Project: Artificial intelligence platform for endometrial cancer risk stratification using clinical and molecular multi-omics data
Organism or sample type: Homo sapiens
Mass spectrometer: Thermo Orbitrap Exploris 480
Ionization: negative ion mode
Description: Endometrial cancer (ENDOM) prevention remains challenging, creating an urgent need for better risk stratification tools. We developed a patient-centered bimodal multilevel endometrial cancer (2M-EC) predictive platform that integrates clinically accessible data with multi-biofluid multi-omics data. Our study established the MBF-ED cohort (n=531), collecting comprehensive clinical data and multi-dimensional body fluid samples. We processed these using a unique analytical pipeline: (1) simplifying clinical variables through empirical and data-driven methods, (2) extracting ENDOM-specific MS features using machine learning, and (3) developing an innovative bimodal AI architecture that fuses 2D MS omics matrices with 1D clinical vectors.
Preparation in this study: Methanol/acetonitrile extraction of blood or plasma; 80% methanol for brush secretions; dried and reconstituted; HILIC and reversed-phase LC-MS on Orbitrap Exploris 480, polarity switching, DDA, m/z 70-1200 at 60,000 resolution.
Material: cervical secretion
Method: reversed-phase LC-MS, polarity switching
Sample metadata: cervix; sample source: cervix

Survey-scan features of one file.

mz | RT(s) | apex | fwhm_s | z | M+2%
922.578 | 486 | 2.9e5 | 32 | - | -
149.010 | 486 | 1.3e6 | 3 | - | -
112.986 | 486 | 9.6e5 | 15 | - | -
363.254 | 486 | 7.7e5 | 4 | 1 | -
231.943 | 486 | 5.0e5 | 43 | - | -
148.970 | 486 | 2.3e5 | 81 | - | -
116.921 | 487 | 1.2e6 | 3 | - | -
401.898 | 487 | 5.6e5 | 35 | - | -
166.040 | 487 | 5.5e5 | 3 | - | -
121.944 | 487 | 3.1e5 | 88 | - | -
318.215 | 487 | 2.2e5 | 9 | - | -
765.439 | 487 | 2.2e5 | 5 | - | -
197.155 | 488 | 6.4e5 | 7 | - | -
311.132 | 488 | 6.3e5 | 5 | 1 | -
505.313 | 488 | 5.1e5 | 3 | - | -
581.321 | 488 | 4.0e5 | 3 | - | -
496.304 | 488 | 3.0e5 | 3 | - | -
570.341 | 488 | 2.9e5 | 4 | - | -
511.375 | 488 | 2.4e5 | 6 | - | -
299.223 | 488 | 5.5e5 | 5 | - | -
721.414 | 488 | 3.7e5 | 5 | - | -
379.180 | 488 | 2.9e5 | 3 | - | -
337.133 | 489 | 1.2e6 | 4 | 1 | -
201.906 | 489 | 4.6e5 | 42 | - | -
452.280 | 489 | 2.7e5 | 4 | - | -
606.280 | 489 | 2.4e5 | 3 | - | -
369.204 | 490 | 2.5e6 | 5 | 1 | -
450.262 | 490 | 9.9e5 | 4 | 1 | -
605.320 | 490 | 6.5e5 | 4 | - | -
677.387 | 490 | 5.8e5 | 5 | 1 | -
588.330 | 490 | 4.2e5 | 4 | - | -
630.341 | 490 | 4.1e5 | 3 | 1 | -
609.255 | 490 | 2.6e5 | 5 | - | -
327.233 | 490 | 2.5e5 | 5 | - | -
341.212 | 490 | 2.5e5 | 3 | - | -
552.273 | 490 | 2.3e6 | 4 | 1 | 9
234.150 | 490 | 8.4e5 | 3 | - | -
633.361 | 490 | 7.8e5 | 5 | 1 | -
478.257 | 490 | 3.0e5 | 3 | - | -
301.217 | 490 | 2.6e5 | 5 | - | -
684.348 | 490 | 2.6e5 | 3 | - | -
316.921 | 490 | 2.5e5 | 34 | - | -
401.230 | 490 | 2.4e5 | 3 | - | -
291.162 | 490 | 2.2e5 | 6 | - | -
589.335 | 491 | 1.4e6 | 5 | 1 | -
413.231 | 492 | 2.6e6 | 5 | 1 | -
545.309 | 492 | 1.6e6 | 5 | 1 | -
289.181 | 492 | 9.5e5 | 4 | 1 | -
320.190 | 492 | 5.2e5 | 5 | - | -
457.257 | 492 | 2.7e6 | 5 | 1 | -
345.243 | 492 | 4.1e5 | 5 | - | -
283.228 | 492 | 4.0e5 | 9 | - | -
267.158 | 492 | 3.7e5 | 7 | - | -
747.565 | 492 | 2.4e5 | 8 | - | -
660.348 | 493 | 9.9e5 | 3 | 1 | -
343.228 | 493 | 8.4e5 | 5 | - | -
606.341 | 493 | 6.1e5 | 3 | - | -
453.322 | 493 | 5.8e5 | 4 | - | -
443.241 | 493 | 4.2e5 | 4 | - | -
291.196 | 493 | 3.3e5 | 5 | - | -
556.301 | 493 | 3.3e5 | 6 | - | -
378.241 | 494 | 2.7e6 | 5 | 1 | -
564.330 | 494 | 2.1e6 | 4 | 1 | -
116.921 | 494 | 1.6e6 | 13 | - | -
74.025 | 494 | 1.4e6 | 58 | - | -
554.302 | 494 | 7.4e5 | 4 | - | -
532.303 | 494 | 4.1e5 | 3 | - | -
201.941 | 494 | 3.6e5 | 15 | - | -
714.507 | 494 | 3.6e5 | 25 | - | -
646.332 | 494 | 3.2e5 | 3 | - | -
285.243 | 494 | 3.1e5 | 6 | - | -
255.124 | 494 | 2.9e5 | 11 | - | -
223.984 | 494 | 2.9e5 | 44 | - | -
203.941 | 494 | 2.5e5 | 8 | - | -
179.856 | 494 | 2.3e5 | 19 | - | -
165.019 | 494 | 2.2e5 | 7 | - | -
229.181 | 494 | 2.1e5 | 5 | - | -
96.960 | 494 | 1.5e6 | 11 | - | -
530.895 | 494 | 9.9e5 | 3 | - | -
540.330 | 494 | 6.5e5 | 3 | - | -
466.294 | 494 | 6.3e5 | 4 | - | -
356.280 | 494 | 4.0e5 | 6 | - | -
532.893 | 494 | 2.6e5 | 4 | - | -
213.847 | 494 | 2.4e5 | 21 | - | -
317.212 | 495 | 2.8e6 | 5 | 1 | -
303.233 | 495 | 1.5e6 | 4 | 1 | -
189.128 | 495 | 1.1e6 | 3 | - | -
585.255 | 495 | 1.1e6 | 4 | 1 | -
613.250 | 495 | 8.5e5 | 3 | - | -
582.281 | 495 | 6.8e5 | 4 | 1 | -
179.860 | 495 | 4.8e5 | 27 | - | -
160.979 | 495 | 2.4e5 | 15 | - | -
315.196 | 496 | 1.3e6 | 4 | 1 | -
481.353 | 496 | 6.6e5 | 5 | - | -
610.275 | 496 | 6.5e5 | 3 | - | -
349.238 | 496 | 3.8e5 | 9 | - | -
853.576 | 496 | 2.7e5 | 5 | - | -
212.850 | 496 | 1.3e6 | 40 | - | -
341.179 | 496 | 5.1e5 | 5 | - | -
307.159 | 496 | 2.3e5 | 3 | - | -
449.254 | 497 | 9.8e5 | 5 | - | -
176.859 | 497 | 7.2e5 | 39 | - | -
243.196 | 497 | 6.5e5 | 4 | - | -
307.122 | 497 | 4.9e5 | 4 | - | -
251.132 | 497 | 4.5e5 | 3 | - | -
468.970 | 497 | 4.3e5 | 4 | - | -
270.215 | 497 | 3.8e5 | 4 | - | -
240.871 | 497 | 3.1e5 | 17 | - | -
321.243 | 498 | 1.3e6 | 4 | 1 | -
561.255 | 498 | 1.2e6 | 4 | 1 | -
525.391 | 498 | 7.7e5 | 6 | 1 | -
182.861 | 498 | 6.4e5 | 27 | - | -
793.560 | 498 | 6.3e5 | 25 | - | -
214.852 | 498 | 5.1e5 | 38 | - | -
313.142 | 498 | 4.5e5 | 3 | - | -
759.565 | 498 | 3.0e5 | 13 | 1 | -
740.522 | 498 | 2.9e5 | 12 | - | -
280.622 | 498 | 2.7e5 | 12 | - | -
685.528 | 498 | 2.7e5 | 17 | 1 | -
235.170 | 498 | 2.6e5 | 6 | - | -
249.149 | 498 | 1.1e6 | 4 | - | -
558.281 | 498 | 1.0e6 | 3 | 1 | -
589.250 | 498 | 7.5e5 | 3 | - | -
586.277 | 498 | 6.7e5 | 3 | - | -
826.558 | 498 | 6.0e5 | 50 | - | -
242.176 | 498 | 3.7e5 | 9 | - | -
379.551 | 498 | 2.8e5 | 19 | - | -
465.370 | 498 | 2.4e5 | 5 | - | -
88.988 | 498 | 2.2e5 | 30 | - | -
554.288 | 499 | 1.3e6 | 3 | 1 | -
526.294 | 499 | 1.1e6 | 4 | - | -
296.231 | 499 | 5.9e5 | 7 | - | -
295.137 | 499 | 4.3e5 | 16 | - | -
506.417 | 499 | 3.0e5 | 3 | - | -
301.217 | 499 | 2.9e5 | 3 | - | -
239.587 | 499 | 2.8e5 | 20 | - | -
405.264 | 499 | 2.7e5 | 2 | - | -
271.228 | 500 | 1.1e6 | 4 | - | -
263.165 | 500 | 5.8e5 | 4 | - | -
486.452 | 500 | 5.0e5 | 4 | 1 | -
396.218 | 500 | 2.6e5 | 3 | - | -
223.170 | 500 | 1.4e6 | 4 | - | -
313.238 | 500 | 1.3e6 | 4 | 1 | -
101.061 | 500 | 1.1e6 | 9 | - | -
492.309 | 500 | 3.8e5 | 3 | - | -
692.122 | 500 | 3.7e5 | 3 | 1 | -
566.346 | 500 | 3.3e5 | 3 | - | -
283.170 | 500 | 3.1e5 | 3 | - | -
238.869 | 500 | 2.8e5 | 27 | - | -
299.223 | 500 | 2.6e5 | 9 | - | -
257.212 | 500 | 2.6e5 | 3 | - | -
283.137 | 501 | 1.8e6 | 6 | 1 | -
255.196 | 501 | 4.1e5 | 4 | - | -
397.236 | 501 | 3.4e5 | 3 | - | -
508.340 | 501 | 2.9e5 | 13 | - | -
441.262 | 501 | 2.3e5 | 5 | - | -
295.170 | 502 | 5.6e5 | 2 | - | -
347.199 | 502 | 3.1e5 | 5 | - | -
604.361 | 503 | 1.4e6 | 4 | 1 | -
530.325 | 503 | 1.1e6 | 4 | 1 | -
607.336 | 503 | 2.2e5 | 5 | - | -
380.257 | 504 | 5.4e5 | 5 | - | -
827.562 | 504 | 3.7e5 | 25 | - | -
557.320 | 504 | 1.3e6 | 4 | 1 | -
182.856 | 504 | 5.1e5 | 46 | - | -
464.278 | 504 | 2.9e5 | 5 | - | -
141.003 | 504 | 2.4e5 | 9 | - | -
481.313 | 505 | 1.5e6 | 4 | 1 | -
298.247 | 505 | 1.2e6 | 5 | - | -
321.243 | 505 | 9.3e5 | 5 | - | -
540.330 | 505 | 9.0e5 | 3 | - | -
407.280 | 505 | 4.9e5 | 4 | - | -
205.878 | 505 | 4.6e5 | 36 | - | -
449.361 | 505 | 2.3e5 | 3 | - | -
269.212 | 506 | 1.9e6 | 4 | 1 | -
792.556 | 506 | 1.4e6 | 21 | - | -
178.859 | 506 | 9.2e5 | 37 | - | -
177.860 | 506 | 9.0e5 | 45 | - | -
876.611 | 506 | 7.3e5 | 25 | 1 | -
844.552 | 506 | 5.3e5 | 32 | - | -
323.259 | 506 | 4.0e5 | 5 | - | -
101.934 | 506 | 2.8e6 | 19 | - | -
363.254 | 506 | 2.7e6 | 3 | 1 | -
852.574 | 506 | 4.5e5 | 15 | 1 | -
158.893 | 506 | 4.4e5 | 13 | - | -
219.175 | 506 | 4.4e5 | 9 | - | -
351.253 | 506 | 3.7e5 | 10 | - | -
450.262 | 506 | 2.9e5 | 3 | - | -
164.889 | 506 | 2.3e5 | 21 | - | -
132.923 | 507 | 2.3e6 | 56 | - | -
347.171 | 507 | 2.1e6 | 3 | 1 | -
271.228 | 507 | 1.3e6 | 4 | - | -
869.562 | 507 | 7.1e5 | 15 | 1 | -
305.248 | 507 | 4.4e5 | 3 | - | -
337.143 | 507 | 4.1e5 | 3 | - | -
206.879 | 507 | 3.1e5 | 24 | - | -
181.857 | 507 | 2.8e5 | 5 | - | -
847.571 | 507 | 2.5e5 | 12 | - | -
93.398 | 507 | 2.4e5 | 29 | - | -
502.293 | 508 | 2.8e6 | 4 | 1 | -
766.538 | 508 | 2.2e6 | 48 | 1 | -
867.594 | 508 | 1.7e6 | 25 | - | -
427.246 | 508 | 1.6e6 | 3 | 1 | -
530.287 | 508 | 1.4e6 | 3 | 1 | -
430.221 | 508 | 1.1e6 | 3 | - | -
217.072 | 508 | 9.2e5 | 4 | - | -
843.548 | 508 | 9.0e5 | 28 | - | -
413.231 | 508 | 7.0e5 | 3 | - | -
526.293 | 508 | 6.0e5 | 3 | - | -
285.134 | 508 | 5.4e5 | 3 | - | -
325.148 | 508 | 4.8e5 | 6 | - | -
328.162 | 508 | 4.6e5 | 24 | - | -
924.593 | 508 | 4.1e5 | 11 | - | -
403.202 | 508 | 2.6e5 | 3 | - | -
112.985 | 508 | 1.4e6 | 22 | - | -
180.860 | 508 | 1.2e6 | 46 | - | -
209.850 | 508 | 8.7e5 | 44 | - | -
201.880 | 508 | 5.7e5 | 28 | - | -
204.879 | 508 | 5.1e5 | 52 | - | -
459.327 | 508 | 4.7e5 | 17 | 1 | -
211.170 | 508 | 4.3e5 | 11 | - | -
211.850 | 508 | 4.3e5 | 29 | - | -
864.574 | 508 | 4.3e5 | 45 | 1 | -
439.343 | 508 | 2.8e5 | 7 | - | -
381.262 | 508 | 2.3e5 | 6 | - | -
489.358 | 509 | 1.1e6 | 4 | - | -
716.522 | 509 | 8.8e5 | 22 | 1 | -
365.233 | 509 | 5.9e5 | 5 | - | -
343.228 | 509 | 5.8e5 | 7 | - | -
220.147 | 509 | 5.5e5 | 5 | - | -
361.237 | 509 | 4.6e5 | 3 | - | -
349.167 | 509 | 3.5e5 | 5 | - | -
298.237 | 509 | 3.1e5 | 4 | - | -
337.132 | 510 | 1.4e6 | 3 | - | -
982.746 | 510 | 1.4e6 | 3 | - | -
186.114 | 510 | 6.1e5 | 5 | - | -
257.129 | 510 | 5.4e5 | 3 | - | -
203.878 | 510 | 4.4e5 | 28 | - | -
225.070 | 510 | 4.3e5 | 4 | - | -
311.295 | 510 | 4.0e5 | 13 | - | -
339.254 | 510 | 3.9e5 | 8 | - | -
198.942 | 510 | 3.7e5 | 11 | - | -
266.018 | 510 | 3.4e5 | 11 | - | -
209.880 | 510 | 3.3e5 | 25 | - | -
231.175 | 510 | 3.2e5 | 5 | - | -
133.014 | 510 | 2.6e5 | 10 | - | -
559.473 | 510 | 2.6e5 | 15 | - | -
284.148 | 510 | 2.2e6 | 3 | - | -
191.020 | 510 | 2.2e6 | 48 | - | -
421.329 | 510 | 1.9e6 | 3 | - | -
267.158 | 510 | 1.8e6 | 4 | - | -
956.731 | 510 | 1.4e6 | 3 | 1 | 20
636.348 | 510 | 1.2e6 | 4 | - | -
310.156 | 510 | 4.6e5 | 15 | - | -
84.028 | 510 | 4.4e5 | 24 | - | -
786.528 | 510 | 3.8e5 | 25 | - | -
252.364 | 510 | 3.8e5 | 7 | - | -
192.882 | 510 | 3.3e5 | 22 | - | -
117.056 | 510 | 2.7e5 | 11 | - | -
176.887 | 510 | 2.7e5 | 25 | - | -
389.269 | 510 | 2.5e5 | 12 | - | -
257.239 | 510 | 2.3e5 | 10 | - | -
530.303 | 511 | 2.1e6 | 3 | - | -
460.283 | 511 | 1.5e6 | 4 | - | -
243.196 | 511 | 1.0e6 | 5 | - | -
495.272 | 511 | 6.6e5 | 4 | - | -
1050.681 | 511 | 4.1e5 | 3 | - | -
224.069 | 511 | 3.7e5 | 3 | - | -
175.889 | 511 | 2.6e5 | 35 | - | -
188.885 | 511 | 2.4e5 | 21 | - | -
532.299 | 512 | 5.2e5 | 4 | - | -
345.129 | 512 | 3.9e5 | 7 | - | -
582.377 | 512 | 3.7e5 | 9 | - | -
277.217 | 512 | 3.2e5 | 9 | - | -
90.843 | 512 | 2.8e5 | 5 | - | -
309.153 | 512 | 1.9e6 | 14 | - | -
791.563 | 512 | 9.6e5 | 14 | - | -
323.153 | 512 | 9.5e5 | 3 | - | -
829.578 | 512 | 8.0e5 | 23 | - | -
313.238 | 512 | 7.7e5 | 6 | - | -
630.377 | 512 | 4.2e5 | 3 | - | -
845.562 | 513 | 1.9e6 | 24 | 1 | -
96.960 | 513 | 1.4e6 | 13 | - | -
543.296 | 513 | 1.1e6 | 3 | - | -
307.158 | 513 | 5.2e5 | 5 | - | -
852.574 | 513 | 3.0e5 | 3 | - | -
206.851 | 514 | 7.0e5 | 50 | - | -
279.196 | 514 | 6.7e5 | 3 | - | -
208.849 | 514 | 6.6e5 | 37 | - | -
93.622 | 514 | 5.9e5 | 16 | - | -
790.560 | 514 | 1.9e6 | 13 | - | -
828.574 | 514 | 1.6e6 | 25 | - | -
760.479 | 514 | 7.6e5 | 3 | - | -
200.859 | 514 | 7.1e5 | 33 | - | -
249.185 | 514 | 6.6e5 | 3 | - | -
776.551 | 514 | 4.0e5 | 7 | - | -
131.071 | 514 | 3.3e5 | 11 | - | -
786.493 | 515 | 2.6e6 | 3 | 1 | -
1022.708 | 515 | 2.1e6 | 5 | 1 | 28
165.041 | 515 | 1.7e6 | 3 | - | -
347.151 | 515 | 1.5e6 | 4 | - | -
337.132 | 515 | 1.4e6 | 5 | - | -
417.172 | 515 | 1.1e6 | 3 | - | -
225.025 | 515 | 9.7e5 | 3 | - | -
608.357 | 515 | 9.4e5 | 3 | - | -
224.027 | 515 | 9.2e5 | 3 | - | -
1048.722 | 515 | 9.0e5 | 5 | 1 | -
333.135 | 515 | 7.9e5 | 3 | - | -
240.059 | 515 | 7.0e5 | 3 | - | -
248.080 | 515 | 5.8e5 | 20 | - | -
79.957 | 515 | 3.7e5 | 7 | - | -
157.087 | 515 | 3.3e5 | 19 | - | -
280.622 | 515 | 2.8e5 | 13 | - | -
566.346 | 515 | 2.2e6 | 4 | 1 | -
282.252 | 515 | 1.5e6 | 15 | 1 | -
444.191 | 515 | 1.0e6 | 3 | - | -
553.284 | 515 | 9.8e5 | 3 | - | -
616.385 | 515 | 8.6e5 | 3 | - | -
267.134 | 515 | 5.9e5 | 5 | - | -
662.365 | 515 | 5.8e5 | 3 | - | -
275.201 | 515 | 4.6e5 | 7 | - | -
684.479 | 515 | 3.8e5 | 7 | - | -
324.218 | 515 | 3.2e5 | 9 | - | -
271.227 | 516 | 1.4e6 | 4 | - | -
284.223 | 516 | 1.2e6 | 4 | - | -
818.501 | 516 | 8.7e5 | 3 | - | -
379.156 | 516 | 8.3e5 | 7 | - | -
239.868 | 516 | 7.2e5 | 5 | - | -
761.482 | 516 | 6.9e5 | 3 | - | -
367.189 | 516 | 6.8e5 | 3 | - | -
851.599 | 516 | 4.4e5 | 22 | - | -
239.587 | 516 | 3.6e5 | 8 | - | -
187.097 | 516 | 3.4e5 | 8 | - | -
85.396 | 516 | 2.8e5 | 11 | - | -
233.869 | 516 | 2.5e5 | 9 | - | -
339.327 | 516 | 2.3e5 | 13 | - | -
365.269 | 517 | 2.8e6 | 4 | 1 | -
269.212 | 517 | 2.5e6 | 4 | 1 | -
528.309 | 517 | 2.2e6 | 4 | 1 | -
183.012 | 517 | 1.6e6 | 5 | - | -
1054.714 | 517 | 1.2e6 | 7 | 1 | -
1056.767 | 517 | 1.2e6 | 3 | 1 | -
382.130 | 517 | 1.1e6 | 5 | - | -
384.179 | 517 | 1.0e6 | 3 | - | -
556.303 | 517 | 9.2e5 | 3 | - | -
379.050 | 517 | 7.9e5 | 23 | - | -
255.224 | 517 | 4.2e5 | 6 | - | -
191.884 | 517 | 4.1e5 | 10 | - | -
239.076 | 517 | 3.6e5 | 17 | - | -
219.175 | 517 | 5.1e5 | 6 | - | -
1080.730 | 517 | 4.7e5 | 7 | 1 | -
350.293 | 517 | 4.0e5 | 3 | - | -
389.269 | 518 | 4.0e5 | 5 | - | -
479.335 | 518 | 3.8e5 | 3 | - | -
717.455 | 519 | 4.5e5 | 3 | - | -
116.931 | 519 | 3.0e5 | 3 | - | -
175.889 | 519 | 2.9e5 | 13 | - | -
252.364 | 519 | 2.8e5 | 9 | - | -
243.196 | 519 | 1.7e6 | 4 | - | -
486.299 | 519 | 5.6e5 | 3 | - | -
743.585 | 519 | 3.6e5 | 6 | - | -
72.009 | 519 | 2.8e5 | 13 | - | -
285.989 | 519 | 2.7e5 | 9 | - | -
759.565 | 519 | 2.6e5 | 7 | - | -
685.529 | 519 | 2.3e5 | 7 | - | -
90.732 | 520 | 2.5e6 | 8 | - | -
579.338 | 520 | 1.5e6 | 4 | - | -
560.296 | 520 | 7.1e5 | 3 | - | -
263.201 | 520 | 5.0e5 | 3 | - | -
481.353 | 520 | 4.3e5 | 12 | - | -
317.233 | 520 | 3.3e5 | 3 | - | -
412.343 | 520 | 2.5e5 | 3 | - | -
819.585 | 521 | 1.3e6 | 7 | - | -
463.343 | 521 | 1.0e6 | 15 | - | -
606.377 | 521 | 8.9e5 | 4 | 1 | -
563.271 | 521 | 8.4e5 | 4 | - | -
532.340 | 521 | 7.9e5 | 3 | - | -
578.219 | 521 | 5.1e5 | 4 | - | -
82.617 | 521 | 4.4e5 | 9 | - | -
323.259 | 521 | 2.9e5 | 7 | - | -
842.536 | 521 | 2.6e5 | 5 | - | -
117.929 | 521 | 1.2e6 | 34 | - | -
681.295 | 521 | 5.3e5 | 3 | - | -
350.306 | 521 | 4.8e5 | 4 | - | -
776.557 | 521 | 4.7e5 | 7 | - | -
461.327 | 521 | 4.2e5 | 5 | - | -
353.342 | 521 | 4.0e5 | 11 | - | -
379.552 | 521 | 2.3e5 | 6 | - | -
307.158 | 522 | 6.0e5 | 4 | - | -
362.161 | 522 | 3.2e5 | 7 | - | -
165.019 | 522 | 3.0e5 | 9 | - | -
537.416 | 522 | 2.9e5 | 6 | - | -
901.551 | 522 | 2.2e5 | 9 | - | -
898.578 | 523 | 1.4e6 | 20 | 1 | -
673.429 | 523 | 5.7e5 | 4 | - | -
93.622 | 523 | 4.3e5 | 3 | - | -
327.163 | 523 | 3.0e5 | 10 | - | -
845.606 | 523 | 2.5e5 | 8 | - | -
885.566 | 523 | 2.3e5 | 5 | - | -
464.314 | 523 | 2.3e6 | 4 | 1 | -
